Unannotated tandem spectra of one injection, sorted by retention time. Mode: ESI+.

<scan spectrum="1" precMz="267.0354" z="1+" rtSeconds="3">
<mz_values>61.0118 73.0475 91.0579 211.0267 225.0430 227.0224 229.0014 240.9470 247.0132 248.9876 251.0054 252.9836 265.0199 267.0355</mz_values>
<intensity_values>3 100 92 5 7 11 37 4 5 4 7 26 23 21</intensity_values>
</scan>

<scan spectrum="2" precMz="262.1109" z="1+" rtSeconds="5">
<mz_values>73.0475 74.0172 89.9106 91.0579 115.0558 220.2629 221.0853 239.0951</mz_values>
<intensity_values>50 3 4 52 3 9 9 100</intensity_values>
</scan>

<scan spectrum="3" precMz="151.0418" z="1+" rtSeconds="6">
<mz_values>67.0547 69.0577 73.0473 75.0266 81.0703 91.0578 93.0547 95.0495 95.0857 100.9359 105.0702 109.1013 123.0803 151.0409</mz_values>
<intensity_values>55 42 42 40 71 36 51 39 80 60 41 59 66 100</intensity_values>
</scan>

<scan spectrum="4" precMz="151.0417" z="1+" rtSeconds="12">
<mz_values>67.0547 69.0578 73.0471 75.0443 81.0703 95.0493 95.0860 100.9358 105.0701 109.0650 109.1015 110.0794 123.0799 151.0413</mz_values>
<intensity_values>37 33 36 38 54 35 96 72 38 56 44 29 66 100</intensity_values>
</scan>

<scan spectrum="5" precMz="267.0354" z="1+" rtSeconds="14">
<mz_values>73.0474 91.0579 211.0268 225.0428 227.0222 229.0013 240.9466 247.0123 248.9893 250.9677 251.0040 252.9832 265.0195 267.0351</mz_values>
<intensity_values>100 89 6 6 12 36 3 5 3 4 8 29 24 22</intensity_values>
</scan>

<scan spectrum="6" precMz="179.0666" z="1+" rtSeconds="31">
<mz_values>115.0243 133.0347 138.0400 151.0452 156.0506 174.0250 174.0612 179.0654</mz_values>
<intensity_values>12 80 5 41 100 13 40 11</intensity_values>
</scan>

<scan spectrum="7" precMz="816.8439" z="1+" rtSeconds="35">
<mz_values>90.9771 158.9641 204.9570 217.9512 226.9515 272.9443 340.9319 362.9253 408.9188</mz_values>
<intensity_values>100 53 17 2 79 50 10 3 9</intensity_values>
</scan>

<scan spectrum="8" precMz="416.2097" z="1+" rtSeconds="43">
<mz_values>57.0706 73.0186 74.0970 97.1302 164.1968 216.8637 216.8887 245.1528 298.8009 303.3128</mz_values>
<intensity_values>9 5 100 6 6 36 10 7 5 10</intensity_values>
</scan>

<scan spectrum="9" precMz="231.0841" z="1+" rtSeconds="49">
<mz_values>70.0660 71.0497 74.0606 74.0969 81.0704 98.0604 130.0418 130.0858 132.1604 157.1022 171.0780 213.0899 219.9978 231.0836</mz_values>
<intensity_values>6 5 5 11 5 5 5 6 5 5 5 5 10 100</intensity_values>
</scan>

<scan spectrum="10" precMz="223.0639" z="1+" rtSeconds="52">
<mz_values>59.0501 80.9457 98.9563 116.9668 130.9821 152.9662 166.9817 170.9769 184.9931 190.9819 205.0974 208.9925 211.0091 219.7805</mz_values>
<intensity_values>5 4 3 7 6 17 4 27 4 7 6 100 5 7</intensity_values>
</scan>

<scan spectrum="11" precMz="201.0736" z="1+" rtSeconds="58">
<mz_values>69.9235 84.0816 84.8819 91.0547 114.0545 140.1069 144.9977 155.9749 158.9772 177.9563 184.1346 190.9859 192.9650 201.0731</mz_values>
<intensity_values>6 5 5 6 8 13 9 15 6 13 5 14 7 100</intensity_values>
</scan>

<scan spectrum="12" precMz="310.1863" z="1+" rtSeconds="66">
<mz_values>57.0706 74.0971 298.2817</mz_values>
<intensity_values>13 100 11</intensity_values>
</scan>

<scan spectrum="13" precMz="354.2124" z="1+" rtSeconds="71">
<mz_values>57.0706 74.0971 86.0606 100.0656 156.8866 220.7599</mz_values>
<intensity_values>10 100 5 4 5 10</intensity_values>
</scan>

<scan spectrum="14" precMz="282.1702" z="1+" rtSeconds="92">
<mz_values>84.0815 94.0660 138.0548 147.0805 190.0872 190.1229 208.1335 218.0809 222.1482 224.1109 246.0754 264.0863 264.1617 282.1725</mz_values>
<intensity_values>3 2 2 2 2 3 6 3 5 3 2 4 2 100</intensity_values>
</scan>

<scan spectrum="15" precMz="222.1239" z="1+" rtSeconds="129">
<mz_values>149.0834 161.0838 162.0910 165.0788 176.0712 176.1070 178.0856 180.1017 190.0865 190.1234 204.0695 204.1019 204.1386 222.1230</mz_values>
<intensity_values>9 6 6 7 6 21 11 38 11 5 11 100 9 50</intensity_values>
</scan>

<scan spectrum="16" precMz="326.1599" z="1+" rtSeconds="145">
<mz_values>74.0971 80.0500 88.0398 95.0860 126.0554 152.0704 161.0958 191.1060 202.1223 220.1335 248.1276 266.1387 280.1549 326.1567</mz_values>
<intensity_values>39 33 77 31 25 28 24 24 30 29 25 100 23 78</intensity_values>
</scan>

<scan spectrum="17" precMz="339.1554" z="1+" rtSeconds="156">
<mz_values>74.0971 109.0652 159.0801 173.0961 187.1117 189.0910 215.0700 233.0822 247.0994 275.0950 307.1291 321.1025 321.1443 339.1537</mz_values>
<intensity_values>38 21 22 19 20 23 23 20 22 28 43 33 48 100</intensity_values>
</scan>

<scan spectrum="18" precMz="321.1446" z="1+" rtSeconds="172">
<mz_values>157.1015 161.0964 173.0963 187.0757 187.1115 201.0904 215.0696 215.1055 229.1199 275.0894 275.1334 289.1179 303.1315 321.1427</mz_values>
<intensity_values>25 21 24 24 25 26 22 25 21 23 23 32 41 100</intensity_values>
</scan>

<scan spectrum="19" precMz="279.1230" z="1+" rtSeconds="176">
<mz_values>86.0969 119.0858 131.0859 145.1010 159.0807 173.0960 187.0749 187.1121 191.1068 201.0917 205.0873 215.1047 233.1196 261.1223</mz_values>
<intensity_values>87 64 61 79 100 96 62 60 61 60 61 72 71 100</intensity_values>
</scan>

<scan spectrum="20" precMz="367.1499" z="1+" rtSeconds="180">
<mz_values>74.0971 173.0963 185.0965 187.1115 201.0912 215.1072 229.0839 243.1020 289.1161 303.1247 317.1154 335.1232 349.1371 367.1447</mz_values>
<intensity_values>82 56 39 40 47 43 47 48 53 45 42 100 73 96</intensity_values>
</scan>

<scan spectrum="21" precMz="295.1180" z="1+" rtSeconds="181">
<mz_values>119.0858 147.0806 159.1169 161.0594 161.0965 163.0753 175.0747 189.0893 203.0703 203.1053 217.0868 231.1021 249.1151 277.1162</mz_values>
<intensity_values>52 70 52 55 86 52 87 100 54 85 55 78 51 91</intensity_values>
</scan>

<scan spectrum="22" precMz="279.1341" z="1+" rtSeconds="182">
<mz_values>145.1013 159.0803 163.0750 173.0956 177.0900 187.1121 188.1070 215.1062 216.1022 219.0262 233.0780 247.1076 261.1192 279.1326</mz_values>
<intensity_values>24 29 20 27 20 23 41 24 30 22 21 21 26 100</intensity_values>
</scan>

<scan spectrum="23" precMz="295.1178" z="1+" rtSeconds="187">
<mz_values>84.0814 119.0859 124.0759 133.1018 147.0807 161.0959 175.0757 189.0908 189.1236 203.1064 231.1000 235.1059 250.1073 263.1035</mz_values>
<intensity_values>59 60 60 51 54 74 63 77 56 64 52 50 67 100</intensity_values>
</scan>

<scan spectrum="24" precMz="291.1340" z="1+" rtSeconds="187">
<mz_values>124.0761 133.1014 157.1013 185.0960 189.0901 199.1113 203.0702 203.1055 231.1039 245.1225 246.1119 259.1067 273.1205 291.1328</mz_values>
<intensity_values>21 14 11 13 13 11 13 12 11 18 13 12 19 100</intensity_values>
</scan>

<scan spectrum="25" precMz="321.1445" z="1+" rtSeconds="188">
<mz_values>145.1009 159.0808 173.0959 187.1114 201.0898 215.1054 229.1206 233.1296 257.1193 261.1241 275.1336 289.1194 303.1309 321.1429</mz_values>
<intensity_values>22 25 25 27 24 23 22 48 29 21 22 33 39 100</intensity_values>
</scan>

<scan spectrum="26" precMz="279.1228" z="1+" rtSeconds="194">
<mz_values>72.0815 120.0811 131.0858 145.1012 159.0807 173.0961 177.0910 180.1026 187.1116 215.1060 219.0665 233.0778 233.1198 261.1192</mz_values>
<intensity_values>80 72 59 84 86 100 56 53 73 68 59 55 61 74</intensity_values>
</scan>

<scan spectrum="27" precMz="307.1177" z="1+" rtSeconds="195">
<mz_values>145.1018 157.1014 159.0805 173.0958 187.0750 201.0908 215.1058 229.0874 243.1029 247.1026 261.1172 275.1020 275.1393 289.1149</mz_values>
<intensity_values>58 48 62 87 62 100 69 47 55 57 58 48 57 76</intensity_values>
</scan>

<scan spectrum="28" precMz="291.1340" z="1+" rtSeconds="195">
<mz_values>124.0758 143.0857 157.1012 162.0912 175.0751 185.0960 200.1071 203.1034 228.1017 245.1289 246.1125 273.1234 274.1073 291.1328</mz_values>
<intensity_values>22 9 9 8 7 7 13 9 13 91 22 41 24 100</intensity_values>
</scan>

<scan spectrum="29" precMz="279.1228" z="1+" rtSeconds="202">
<mz_values>119.0858 131.0857 145.1015 159.0804 161.0964 163.0749 173.0962 187.1124 191.0694 191.1055 215.1059 219.1022 233.1160 261.1197</mz_values>
<intensity_values>56 67 75 75 53 51 99 50 55 61 76 50 100 53</intensity_values>
</scan>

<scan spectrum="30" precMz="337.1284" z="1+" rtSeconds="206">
<mz_values>119.0857 159.0804 175.0755 185.0964 203.1058 217.0837 231.0993 245.1162 259.0987 273.1125 291.1249 305.1115 319.1235 337.1323</mz_values>
<intensity_values>41 40 43 42 41 44 41 40 40 47 47 42 58 100</intensity_values>
</scan>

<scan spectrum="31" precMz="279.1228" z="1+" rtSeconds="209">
<mz_values>131.0859 145.1013 147.0805 159.0806 161.0964 173.0963 187.0757 187.1114 191.0694 191.1066 215.1063 219.0648 219.0997 233.1160</mz_values>
<intensity_values>57 66 64 83 54 100 55 62 63 69 66 56 76 83</intensity_values>
</scan>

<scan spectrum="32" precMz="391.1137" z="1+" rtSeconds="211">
<mz_values>74.0971 225.0658 227.0814 243.0762 245.0928 253.0606 271.0710 281.0554 285.0843 299.0661 327.1243 341.0764 345.1379 373.1331</mz_values>
<intensity_values>11 3 6 8 6 6 51 25 4 100 4 4 3 4</intensity_values>
</scan>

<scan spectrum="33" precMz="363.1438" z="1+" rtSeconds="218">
<mz_values>74.0970 157.1013 173.0962 185.0957 211.1113 213.0913 215.1056 219.1141 229.0855 229.1219 257.1180 299.1286 317.1419 345.1391</mz_values>
<intensity_values>99 77 72 74 91 81 74 82 85 75 94 100 92 99</intensity_values>
</scan>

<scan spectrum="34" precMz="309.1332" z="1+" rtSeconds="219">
<mz_values>119.0859 147.0803 159.0804 173.0959 175.0752 175.1118 189.0901 203.0692 203.1056 217.0848 217.1208 245.1162 277.1176 291.1274</mz_values>
<intensity_values>59 59 53 52 80 54 88 62 100 68 56 64 57 68</intensity_values>
</scan>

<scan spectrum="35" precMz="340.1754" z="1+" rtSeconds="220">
<mz_values>74.0971 88.0399 95.0860 124.0755 145.1010 152.0705 161.0958 248.1282 262.1087 280.1182 280.1541 294.1697 308.1138 322.1288</mz_values>
<intensity_values>100 64 50 16 16 28 15 19 21 18 29 47 22 19</intensity_values>
</scan>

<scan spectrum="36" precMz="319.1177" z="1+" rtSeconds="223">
<mz_values>143.0856 157.1013 171.1171 173.0958 185.0958 199.1107 213.0899 227.1065 245.1186 259.1006 273.1138 287.1017 301.1128 319.1224</mz_values>
<intensity_values>37 46 46 41 50 40 54 43 46 42 53 50 38 100</intensity_values>
</scan>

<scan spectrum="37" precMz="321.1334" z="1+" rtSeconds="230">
<mz_values>145.1014 157.1010 159.0807 173.0962 187.0747 187.1119 201.0898 215.1061 229.1219 257.1174 261.1168 275.1286 289.1168 321.1370</mz_values>
<intensity_values>47 45 47 53 43 59 55 69 51 42 39 48 52 100</intensity_values>
</scan>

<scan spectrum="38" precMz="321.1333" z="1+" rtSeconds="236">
<mz_values>124.0759 145.1012 159.0801 173.0961 187.0756 187.1117 201.0906 215.1041 229.1220 243.1059 247.1048 257.1177 275.1302 303.1295</mz_values>
<intensity_values>72 63 60 68 66 62 71 66 77 57 76 73 67 100</intensity_values>
</scan>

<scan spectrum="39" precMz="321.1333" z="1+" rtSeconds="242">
<mz_values>145.1012 159.0804 159.1171 173.0962 187.0755 187.1119 201.0910 215.1061 229.1217 243.1032 257.1175 261.1157 289.1164 321.1379</mz_values>
<intensity_values>40 41 39 49 39 57 50 66 47 42 46 43 38 100</intensity_values>
</scan>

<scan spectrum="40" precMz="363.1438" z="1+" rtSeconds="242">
<mz_values>74.0970 109.0652 157.1014 173.0960 183.1165 197.0974 211.1120 215.1051 257.1180 271.1339 299.1280 303.1298 317.1400 345.1359</mz_values>
<intensity_values>86 68 76 78 67 67 75 75 100 83 79 84 84 80</intensity_values>
</scan>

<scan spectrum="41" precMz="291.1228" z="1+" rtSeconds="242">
<mz_values>145.1012 157.1012 171.0807 175.0756 185.0964 189.0902 199.1116 203.1056 213.0903 217.0850 217.1215 231.1035 245.1185 273.1168</mz_values>
<intensity_values>58 86 60 67 100 70 74 93 60 60 61 98 84 68</intensity_values>
</scan>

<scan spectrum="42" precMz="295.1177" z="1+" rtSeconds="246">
<mz_values>119.0860 145.1014 147.0804 161.0963 175.0753 175.1114 189.0912 203.0697 203.1063 217.0853 231.1008 235.0940 249.1127 295.1147</mz_values>
<intensity_values>49 47 69 77 77 55 100 45 69 68 67 58 67 62</intensity_values>
</scan>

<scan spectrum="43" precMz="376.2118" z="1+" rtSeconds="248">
<mz_values>69.0340 74.0970 93.0704 107.0860 109.0648 125.0962 127.0753 135.0806 153.0907 164.1075 206.1177 332.2227 358.2038 376.2093</mz_values>
<intensity_values>2 32 4 10 4 5 2 2 7 2 38 9 9 100</intensity_values>
</scan>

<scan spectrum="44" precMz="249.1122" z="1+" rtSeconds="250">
<mz_values>105.0703 119.0857 133.1012 147.0808 161.0963 175.0756 175.1119 189.0664 189.0915 190.0865 203.1066 204.1016 231.0996 249.1145</mz_values>
<intensity_values>51 56 53 60 100 74 82 92 93 64 100 66 51 83</intensity_values>
</scan>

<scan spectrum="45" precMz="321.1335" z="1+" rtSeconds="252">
<mz_values>145.1010 157.1015 159.0802 173.0962 187.1120 201.0905 215.1066 229.1224 243.1009 257.1179 275.1292 289.1159 303.1263 321.1364</mz_values>
<intensity_values>48 52 46 65 59 55 87 52 46 47 59 49 47 100</intensity_values>
</scan>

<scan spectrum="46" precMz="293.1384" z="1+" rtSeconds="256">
<mz_values>145.1012 159.0806 159.1171 173.0962 187.0754 187.1118 201.0908 215.1058 229.1227 233.0787 233.1143 247.0958 247.1315 275.1310</mz_values>
<intensity_values>64 77 62 99 66 100 62 63 62 67 57 53 54 56</intensity_values>
</scan>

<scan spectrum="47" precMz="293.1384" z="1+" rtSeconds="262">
<mz_values>145.1012 159.0805 159.1172 173.0963 187.0754 187.1117 201.0911 205.0847 215.1062 219.0994 233.0783 233.1156 247.1329 275.1282</mz_values>
<intensity_values>70 74 73 100 71 96 79 66 69 62 60 67 71 62</intensity_values>
</scan>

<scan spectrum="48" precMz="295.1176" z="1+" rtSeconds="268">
<mz_values>119.0858 145.1013 147.0804 161.0962 175.0754 175.1118 189.0907 203.1065 207.1006 217.0853 231.1015 235.0934 249.1114 295.1147</mz_values>
<intensity_values>52 44 62 73 84 54 100 73 53 70 54 57 52 51</intensity_values>
</scan>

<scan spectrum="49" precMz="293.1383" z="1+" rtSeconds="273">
<mz_values>120.0809 145.1013 159.0807 159.1169 173.0963 187.0748 187.1117 201.0903 215.1066 233.0787 233.1156 247.1319 275.1284 293.1401</mz_values>
<intensity_values>100 62 61 54 85 53 89 56 74 52 67 67 50 95</intensity_values>
</scan>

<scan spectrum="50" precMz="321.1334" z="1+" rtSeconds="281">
<mz_values>145.1012 159.0805 173.0962 187.0755 187.1117 201.0909 215.1064 229.1217 243.1023 257.1172 275.1283 279.1337 303.1252 321.1372</mz_values>
<intensity_values>45 39 57 36 53 60 70 50 51 39 52 38 44 100</intensity_values>
</scan>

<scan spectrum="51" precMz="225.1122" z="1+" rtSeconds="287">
<mz_values>85.0290 105.0703 109.0652 119.0859 123.0807 135.0443 147.0807 151.0754 165.0551 165.0911 179.1066 183.1014 193.0857 225.1083</mz_values>
<intensity_values>76 45 91 50 68 60 42 100 39 93 54 56 49 92</intensity_values>
</scan>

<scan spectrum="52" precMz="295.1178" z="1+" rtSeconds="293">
<mz_values>119.0861 133.1012 147.0809 161.0963 175.0757 175.1117 189.0910 203.0701 203.1062 207.1002 217.0857 217.1232 235.0947 295.1151</mz_values>
<intensity_values>48 50 61 70 99 62 100 49 62 51 69 51 72 57</intensity_values>
</scan>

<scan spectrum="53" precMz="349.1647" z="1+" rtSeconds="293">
<mz_values>119.0857 157.1013 159.0806 171.1167 173.0962 197.0960 201.0909 215.1065 229.0855 229.1221 243.1022 257.1170 285.1495 349.1685</mz_values>
<intensity_values>56 58 55 59 58 61 69 100 55 72 76 74 56 84</intensity_values>
</scan>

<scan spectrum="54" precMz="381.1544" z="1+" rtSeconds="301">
<mz_values>74.0971 83.0497 109.0652 173.0967 187.0751 203.1060 215.1064 229.0847 229.1220 243.1015 257.1174 285.1129 303.1245 381.1518</mz_values>
<intensity_values>53 34 35 44 36 37 51 35 45 48 47 34 41 100</intensity_values>
</scan>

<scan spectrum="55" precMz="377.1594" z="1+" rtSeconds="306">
<mz_values>74.0970 171.1177 183.1172 197.0976 211.1126 215.1066 229.1232 239.1067 253.1229 257.1175 271.1331 299.1285 313.1438 377.1629</mz_values>
<intensity_values>39 34 39 38 35 33 37 36 45 49 47 37 39 100</intensity_values>
</scan>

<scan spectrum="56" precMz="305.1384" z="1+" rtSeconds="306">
<mz_values>143.0857 157.1014 171.1168 185.0963 199.1116 203.1064 213.1269 227.1064 231.0996 245.0820 245.1185 259.1335 273.1226 305.1413</mz_values>
<intensity_values>45 60 55 59 67 53 54 46 45 45 67 66 74 100</intensity_values>
</scan>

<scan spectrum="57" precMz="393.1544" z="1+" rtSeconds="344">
<mz_values>74.0969 109.0650 119.0858 185.0954 201.0914 213.0907 227.1067 241.1222 245.0901 255.1021 269.1537 287.1275 315.1232 393.1494</mz_values>
<intensity_values>41 38 34 36 33 34 41 32 32 42 35 41 36 100</intensity_values>
</scan>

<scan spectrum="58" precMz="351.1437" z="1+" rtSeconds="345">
<mz_values>157.1008 171.1168 173.0965 185.0963 199.1116 203.1070 213.0917 217.1220 227.1066 231.1007 245.1171 273.1119 319.1144 351.1400</mz_values>
<intensity_values>42 45 45 52 54 51 49 46 41 59 62 57 55 100</intensity_values>
</scan>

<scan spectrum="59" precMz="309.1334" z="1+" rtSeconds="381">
<mz_values>135.0804 147.0804 157.1010 161.0964 175.0755 175.1118 189.0910 203.1068 217.0862 217.1223 231.1016 231.1382 249.1130 309.1317</mz_values>
<intensity_values>43 51 44 58 60 56 100 71 60 47 60 60 71 51</intensity_values>
</scan>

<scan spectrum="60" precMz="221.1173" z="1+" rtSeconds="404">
<mz_values>105.0702 119.0857 133.0649 133.1013 147.0805 147.1167 151.0754 161.0601 161.0961 161.1323 175.1118 189.0911 203.1066 221.1160</mz_values>
<intensity_values>46 63 31 75 44 75 34 35 100 32 37 34 27 89</intensity_values>
</scan>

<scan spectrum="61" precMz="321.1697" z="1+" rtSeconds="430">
<mz_values>159.0807 159.1170 173.0963 187.1118 201.0918 201.1272 215.1070 215.1425 229.1227 243.1382 261.1129 261.1488 303.1595 321.1683</mz_values>
<intensity_values>29 29 40 38 37 41 40 26 33 38 27 38 27 100</intensity_values>
</scan>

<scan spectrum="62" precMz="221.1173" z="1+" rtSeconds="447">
<mz_values>105.0703 119.0858 133.0652 133.1014 147.0803 147.1165 161.0602 161.0962 161.1320 175.1119 179.0702 189.0910 203.1071 221.1159</mz_values>
<intensity_values>36 55 24 47 35 26 23 78 21 25 100 25 20 81</intensity_values>
</scan>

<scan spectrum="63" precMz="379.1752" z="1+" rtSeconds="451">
<mz_values>74.0970 93.0701 95.0494 107.0857 123.0804 145.1012 151.0755 157.1013 159.0804 241.1221 245.1148 255.1378 347.1481 379.1735</mz_values>
<intensity_values>19 20 23 19 17 18 17 17 18 20 21 19 19 100</intensity_values>
</scan>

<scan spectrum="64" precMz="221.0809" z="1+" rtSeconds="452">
<mz_values>105.0704 119.0859 133.0648 133.1013 147.0806 147.1169 161.0597 161.0963 161.1323 175.1118 189.0912 203.0712 203.1064 221.0798</mz_values>
<intensity_values>38 53 19 54 32 26 41 66 29 24 27 28 19 100</intensity_values>
</scan>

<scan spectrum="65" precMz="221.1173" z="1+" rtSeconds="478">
<mz_values>105.0703 119.0859 133.0649 133.1011 147.0805 147.1168 161.0961 161.1325 175.1122 175.1486 179.1067 189.0906 203.1073 221.1154</mz_values>
<intensity_values>39 61 28 63 34 30 100 45 33 25 31 25 24 81</intensity_values>
</scan>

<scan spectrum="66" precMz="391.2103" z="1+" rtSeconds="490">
<mz_values>74.0970 81.0704 95.0858 107.0859 109.0652 119.0858 145.1011 159.0809 211.1121 225.1272 239.1065 239.1432 285.1480 313.1795</mz_values>
<intensity_values>96 75 73 84 83 100 69 74 89 81 70 84 69 72</intensity_values>
</scan>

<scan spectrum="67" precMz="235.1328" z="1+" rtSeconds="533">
<mz_values>105.0703 119.0858 121.1014 133.1012 147.0807 147.1167 161.0963 161.1328 175.0750 175.1121 175.1484 179.1425 189.1272 235.1303</mz_values>
<intensity_values>34 60 39 79 38 45 52 37 34 100 34 29 28 73</intensity_values>
</scan>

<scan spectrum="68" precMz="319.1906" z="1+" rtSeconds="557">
<mz_values>93.0706 95.0860 107.0860 121.1012 157.1017 171.1166 185.1327 199.1124 213.1274 227.1431 259.1335 259.1696 287.1641 319.1892</mz_values>
<intensity_values>27 32 29 32 39 35 30 35 34 27 32 41 30 100</intensity_values>
</scan>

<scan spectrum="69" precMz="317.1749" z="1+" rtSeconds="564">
<mz_values>81.0703 95.0861 119.0859 121.1016 145.1012 159.1173 197.1321 211.1473 239.1424 243.1375 257.1173 257.1536 299.2007 317.1732</mz_values>
<intensity_values>31 38 34 32 40 33 32 29 32 34 29 47 30 100</intensity_values>
</scan>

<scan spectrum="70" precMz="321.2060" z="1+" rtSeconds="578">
<mz_values>81.0703 95.0861 97.0290 107.0858 121.1012 133.1012 145.1013 159.1168 173.0960 183.1166 187.1116 191.1433 219.1379 321.2100</mz_values>
<intensity_values>24 28 43 24 29 29 26 27 25 24 24 61 100 64</intensity_values>
</scan>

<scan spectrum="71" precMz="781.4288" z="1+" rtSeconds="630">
<mz_values>74.0970 83.0109 111.0420 127.0370 155.0680 171.0632 199.0939 215.0899 243.1197 259.1154 303.3210 331.1729 347.1677 781.4293</mz_values>
<intensity_values>5 8 12 9 18 13 9 6 10 4 6 6 5 100</intensity_values>
</scan>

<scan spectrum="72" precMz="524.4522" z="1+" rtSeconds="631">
<mz_values>57.0706 69.0706 74.0970 89.0599 107.0863 123.0814 133.0860 158.1926 300.8286 303.3098</mz_values>
<intensity_values>11 3 100 3 3 3 3 3 3 3</intensity_values>
</scan>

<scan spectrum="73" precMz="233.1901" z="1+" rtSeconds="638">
<mz_values>95.0861 105.0701 109.1013 113.0964 119.0859 121.1013 133.1012 159.1170 173.1323 175.1481 177.1276 191.1431 215.1802 233.1935</mz_values>
<intensity_values>38 19 20 40 51 19 21 24 22 18 24 100 29 67</intensity_values>
</scan>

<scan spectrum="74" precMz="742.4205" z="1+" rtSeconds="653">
<mz_values>57.0705 67.0551 74.0970 83.0497 195.0416 217.9155 303.3440 320.3524 331.2894 447.2563 557.2011 613.2650</mz_values>
<intensity_values>13 2 100 3 8 11 3 3 3 3 4 7</intensity_values>
</scan>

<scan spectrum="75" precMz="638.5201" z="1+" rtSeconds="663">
<mz_values>57.0679 57.0707 58.0125 74.0970 102.9440 217.1321 223.1771 281.1281 303.3163 310.3097 442.1710 593.6993</mz_values>
<intensity_values>3 14 3 100 3 17 3 3 5 7 3 4</intensity_values>
</scan>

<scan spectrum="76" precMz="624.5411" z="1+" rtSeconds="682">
<mz_values>57.0706 74.0971 185.1540 286.3300 303.3077 303.3435 360.8836</mz_values>
<intensity_values>11 100 19 2 4 4 2</intensity_values>
</scan>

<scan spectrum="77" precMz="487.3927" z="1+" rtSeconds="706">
<mz_values>57.0708 74.0971 303.3282</mz_values>
<intensity_values>5 100 23</intensity_values>
</scan>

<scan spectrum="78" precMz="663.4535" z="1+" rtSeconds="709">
<mz_values>55.0284 57.0706 74.0971 117.0318 251.0467 275.1453 327.0773 383.1407 439.2035 495.1805 495.2657 551.3284 607.3931 663.4589</mz_values>
<intensity_values>5 21 7 3 4 3 34 45 57 4 100 38 6 8</intensity_values>
</scan>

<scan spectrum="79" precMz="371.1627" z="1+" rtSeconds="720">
<mz_values>117.1571 173.1591 303.3306 371.1627</mz_values>
<intensity_values>5 5 11 100</intensity_values>
</scan>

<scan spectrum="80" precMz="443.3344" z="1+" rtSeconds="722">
<mz_values>61.0750 68.0132 97.1123 142.1765 171.0149 185.0295 218.0121 218.0370 248.0955 302.9377 393.8570 443.3352</mz_values>
<intensity_values>4 4 4 4 6 14 15 7 4 5 5 100</intensity_values>
</scan>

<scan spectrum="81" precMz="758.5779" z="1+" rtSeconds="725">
<mz_values>57.0707 58.0661 63.0283 69.0855 74.0971 185.9013 219.0640 278.7488 538.4048 758.5809</mz_values>
<intensity_values>14 3 3 3 100 4 13 4 4 15</intensity_values>
</scan>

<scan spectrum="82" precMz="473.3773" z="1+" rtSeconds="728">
<mz_values>74.0970 303.3358</mz_values>
<intensity_values>100 8</intensity_values>
</scan>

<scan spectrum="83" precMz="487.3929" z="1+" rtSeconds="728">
<mz_values>57.0706 74.0970 303.3132</mz_values>
<intensity_values>8 100 10</intensity_values>
</scan>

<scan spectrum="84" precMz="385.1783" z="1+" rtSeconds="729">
<mz_values>55.9858 74.0971 175.0458 208.1903 219.0311 366.8491 385.1839</mz_values>
<intensity_values>5 20 5 5 20 5 100</intensity_values>
</scan>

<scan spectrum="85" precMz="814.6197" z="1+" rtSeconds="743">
<mz_values>57.0706 60.0815 67.0547 74.0969 79.0545 81.0702 91.0545 95.0854 104.1072 218.0598 303.3388 486.3764 510.2147 814.6218</mz_values>
<intensity_values>7 5 6 6 5 4 8 5 13 13 5 8 5 100</intensity_values>
</scan>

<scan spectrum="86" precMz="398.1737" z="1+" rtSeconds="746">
<mz_values>74.0968 74.9683 217.7786 217.8036 303.3252 357.1469 357.1957</mz_values>
<intensity_values>12 7 22 12 10 100 6</intensity_values>
</scan>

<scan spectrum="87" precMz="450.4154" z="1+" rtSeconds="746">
<mz_values>57.0707 74.0970 85.9099 89.9166 162.9863 217.8383 217.8647 261.8943 303.3236</mz_values>
<intensity_values>11 100 5 6 5 10 23 5 9</intensity_values>
</scan>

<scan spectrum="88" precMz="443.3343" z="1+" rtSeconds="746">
<mz_values>185.0299 217.1667 264.2345 303.3232 443.3361</mz_values>
<intensity_values>16 19 3 7 100</intensity_values>
</scan>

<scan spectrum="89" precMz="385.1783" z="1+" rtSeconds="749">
<mz_values>74.0972 80.0411 87.9207 90.9211 158.1342 165.8788 217.0047 303.3406 317.1368 339.0811 385.1832</mz_values>
<intensity_values>6 6 6 6 6 7 7 11 9 8 100</intensity_values>
</scan>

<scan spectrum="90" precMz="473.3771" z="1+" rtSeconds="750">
<mz_values>74.0970 112.8798 303.3158 309.8377</mz_values>
<intensity_values>100 5 6 6</intensity_values>
</scan>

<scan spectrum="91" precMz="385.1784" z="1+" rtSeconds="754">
<mz_values>288.1241</mz_values>
<intensity_values>100</intensity_values>
</scan>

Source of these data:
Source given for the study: environmental samples
MS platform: Q Exactive HF
Preparation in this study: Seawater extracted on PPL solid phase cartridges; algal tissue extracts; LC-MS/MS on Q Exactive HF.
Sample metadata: water position: Benthos; extract: PPL solid phase extraction; setting: kelp forest site 1; material: seawater dissolved organic matter
Project: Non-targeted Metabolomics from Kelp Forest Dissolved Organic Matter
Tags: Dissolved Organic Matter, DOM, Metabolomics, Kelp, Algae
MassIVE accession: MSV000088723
